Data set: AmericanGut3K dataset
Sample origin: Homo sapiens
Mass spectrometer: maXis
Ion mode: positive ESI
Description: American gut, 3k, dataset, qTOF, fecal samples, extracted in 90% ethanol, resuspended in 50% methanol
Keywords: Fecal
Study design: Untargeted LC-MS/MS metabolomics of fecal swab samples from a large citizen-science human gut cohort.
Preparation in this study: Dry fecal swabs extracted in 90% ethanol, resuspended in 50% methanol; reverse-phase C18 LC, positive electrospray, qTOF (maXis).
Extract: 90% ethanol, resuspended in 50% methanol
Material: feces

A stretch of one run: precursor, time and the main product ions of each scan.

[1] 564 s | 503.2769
#	m/z	rel. int.
1	503.282	999
2	457.277	233
3	501.340	127
4	311.293	112
5	162.910	106
6	223.074	88
7	392.207	85
8	333.082	80
9	501.286	74
10	117.091	65

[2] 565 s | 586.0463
#	m/z	rel. int.
1	558.019	999
2	586.042	874
3	475.986	227
4	493.997	164
5	413.973	146
6	582.884	130
7	456.000	125
8	233.169	118
9	496.216	113
10	583.876	113

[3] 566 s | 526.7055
#	m/z	rel. int.
1	190.901	999
2	208.919	283
3	524.320	120
4	191.900	117
5	206.921	115
6	524.815	107
7	478.033	97
8	89.059	94
9	427.290	92
10	168.918	87

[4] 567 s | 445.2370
#	m/z	rel. int.
1	445.240	999
2	443.331	563
3	399.238	142
4	443.270	103
5	165.087	59
6	400.034	57
7	441.908	57
8	102.946	55
9	328.169	52
10	285.124	48

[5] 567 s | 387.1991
#	m/z	rel. int.
1	387.197	999
2	385.277	352
3	341.191	65
4	342.189	63
5	225.043	44
6	175.984	42
7	80.947	41
8	223.066	39
9	283.144	39
10	115.966	37

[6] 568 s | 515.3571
#	m/z	rel. int.
1	515.354	999
2	186.122	79
3	291.834	79
4	513.383	76
5	513.475	74
6	341.194	72
7	153.000	67
8	176.959	67
9	265.095	65
10	467.387	65

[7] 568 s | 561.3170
#	m/z	rel. int.
1	559.381	999
2	561.322	798
3	282.278	567
4	310.310	369
5	515.317	268
6	327.333	240
7	559.518	209
8	281.291	124
9	106.951	79
10	309.352	78

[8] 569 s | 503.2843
#	m/z	rel. int.
1	503.281	999
2	501.370	165
3	457.276	104
4	458.295	78
5	87.044	74
6	501.323	64
7	255.198	57
8	241.130	53
9	399.241	49
10	465.206	45

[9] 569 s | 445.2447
#	m/z	rel. int.
1	445.239	999
2	443.337	469
3	399.240	164
4	400.246	118
5	443.252	101
6	359.042	72
7	312.007	66
8	117.097	64
9	306.138	64
10	397.275	64

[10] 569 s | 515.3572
#	m/z	rel. int.
1	515.358	999
2	513.338	85
3	177.110	81
4	513.505	77
5	341.319	75
6	457.273	66
7	512.415	64
8	190.901	58
9	162.908	50
10	284.266	50

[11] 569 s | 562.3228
#	m/z	rel. int.
1	310.311	999
2	282.278	952
3	559.381	501
4	562.323	264
5	560.384	207
6	559.513	176
7	327.336	174
8	299.298	169
9	515.316	140
10	560.513	139

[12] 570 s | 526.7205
#	m/z	rel. int.
1	190.904	999
2	208.915	212
3	524.812	167
4	87.045	148
5	198.884	122
6	189.118	106
7	523.566	106
8	89.054	100
9	298.910	96
10	309.196	96

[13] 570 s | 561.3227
#	m/z	rel. int.
1	561.328	999
2	559.380	805
3	310.313	564
4	282.278	517
5	559.521	140
6	311.313	72
7	516.326	67
8	227.095	61
9	299.309	61
10	283.272	49

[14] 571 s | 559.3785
#	m/z	rel. int.
1	559.381	999
2	513.362	88
3	547.374	82
4	89.061	76
5	191.903	70
6	515.316	70
7	233.179	68
8	557.407	63
9	175.135	61
10	517.334	61

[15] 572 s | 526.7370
#	m/z	rel. int.
1	190.903	999
2	208.911	273
3	191.904	195
4	192.897	94
5	133.088	69
6	507.411	69
7	103.127	67
8	350.198	67
9	209.912	65
10	226.932	65

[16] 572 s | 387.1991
#	m/z	rel. int.
1	387.199	999
2	385.261	287
3	341.197	142
4	172.137	72
5	121.100	53
6	181.156	53
7	339.353	53
8	341.167	53
9	346.072	51
10	312.806	49

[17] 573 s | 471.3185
#	m/z	rel. int.
1	324.932	999
2	277.219	879
3	469.354	739
4	469.257	699
5	190.894	679
6	310.312	639
7	151.077	539
8	117.092	520
9	457.215	479
10	233.037	459

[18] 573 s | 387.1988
#	m/z	rel. int.
1	387.200	999
2	385.257	382
3	339.341	207
4	385.212	84
5	211.998	82
6	109.067	73
7	262.263	69
8	120.974	63
9	150.062	50
10	342.203	46

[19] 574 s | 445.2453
#	m/z	rel. int.
1	443.334	999
2	399.232	712
3	443.299	320
4	205.161	221
5	302.299	199
6	342.195	199
7	283.155	188
8	431.097	188
9	284.814	177
10	176.136	171

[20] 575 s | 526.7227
#	m/z	rel. int.
1	190.902	999
2	524.331	204
3	345.293	122
4	286.064	96
5	484.052	93
6	359.010	88
7	524.843	82
8	138.064	79
9	191.891	76
10	208.908	76

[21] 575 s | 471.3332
#	m/z	rel. int.
1	471.329	999
2	427.276	71
3	210.082	49
4	300.165	48
5	89.051	46
6	228.091	45
7	184.889	43
8	244.225	39
9	310.946	39
10	469.340	39

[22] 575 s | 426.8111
#	m/z	rel. int.
1	90.977	999
2	181.164	999
3	424.477	952
4	170.058	785
5	425.278	737
6	288.209	714
7	281.136	666
8	408.385	666
9	343.172	571
10	354.364	571

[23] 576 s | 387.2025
#	m/z	rel. int.
1	387.199	999
2	385.291	294
3	385.259	287
4	341.197	269
5	339.339	113
6	283.156	67
7	321.240	44
8	238.918	42
9	243.078	39
10	152.031	34

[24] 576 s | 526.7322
#	m/z	rel. int.
1	190.902	999
2	191.904	261
3	208.910	250
4	523.590	215
5	524.322	150
6	468.947	100
7	270.244	88
8	434.287	85
9	359.177	73
10	394.021	73

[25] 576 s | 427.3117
#	m/z	rel. int.
1	123.079	999
2	167.056	943
3	90.977	805
4	361.817	805
5	355.212	749
6	175.131	694
7	192.182	694
8	260.899	666
9	386.105	666
10	221.185	638

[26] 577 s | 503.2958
#	m/z	rel. int.
1	501.375	999
2	457.289	789
3	501.331	613
4	146.911	483
5	165.917	483
6	168.061	483
7	473.250	483
8	121.063	451
9	163.147	451
10	333.842	435

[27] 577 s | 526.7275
#	m/z	rel. int.
1	190.901	999
2	524.328	394
3	208.908	208
4	437.898	111
5	442.673	102
6	269.830	96
7	507.369	90
8	523.611	90
9	101.070	87
10	127.111	84

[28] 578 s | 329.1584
#	m/z	rel. int.
1	329.158	999
2	283.158	103
3	327.208	94
4	171.121	86
5	327.346	80
6	193.899	72
7	180.921	69
8	95.021	64
9	125.134	64
10	155.081	61

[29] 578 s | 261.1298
#	m/z	rel. int.
1	261.131	999
2	243.885	118
3	115.959	66
4	116.968	63
5	208.883	53
6	256.886	42

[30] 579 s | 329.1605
#	m/z	rel. int.
1	253.903	999
2	283.151	870
3	327.211	838
4	95.050	660
5	230.147	645
6	225.094	580
7	135.057	467
8	166.099	451
9	136.094	419
10	203.157	387
